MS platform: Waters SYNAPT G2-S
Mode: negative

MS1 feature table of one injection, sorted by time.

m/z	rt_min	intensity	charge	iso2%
655.179	5.00	3.4e3	1	-
232.976	5.02	1.5e4	1	5
245.097	5.02	1.2e4	1	-
276.062	5.02	1.2e4	1	31
601.131	5.02	8.1e3	1	-
353.071	5.02	7.1e3	-	-
227.997	5.02	6.7e3	1	-
318.029	5.02	6.4e3	1	-
360.036	5.02	6.1e3	1	-
517.158	5.02	5.2e3	1	37
365.048	5.02	3.5e3	-	-
579.150	5.03	2.1e4	1	8
442.974	5.03	1.6e4	1	-
700.293	5.03	1.4e4	1	9
305.087	5.03	5.6e3	-	-
479.989	5.03	5.2e3	-	-
475.172	5.03	5.1e3	1	-
491.134	5.03	3.5e3	1	-
393.051	5.03	3.5e3	-	-
123.045	5.05	1.5e4	-	-
541.207	5.05	1.5e4	1	-
240.037	5.05	6.1e3	-	-
229.018	5.05	5.0e3	-	-
563.189	5.05	4.1e3	-	-
203.002	5.07	2.4e4	1	5
510.069	5.07	7.2e3	1	11
306.992	5.07	4.3e3	-	-
388.925	5.07	4.2e3	1	-
653.065	5.10	2.4e4	1	17
624.177	5.10	1.5e4	1	10
268.974	5.10	6.7e3	1	-
302.035	5.10	5.0e3	-	-
773.016	5.10	3.6e3	-	-
425.114	5.10	3.4e3	-	-
366.942	5.11	2.0e4	1	9
503.033	5.11	1.7e4	1	17
108.021	5.11	7.3e3	-	-
532.950	5.11	6.2e3	1	20
216.088	5.11	5.8e3	1	-
458.969	5.11	4.7e3	1	-
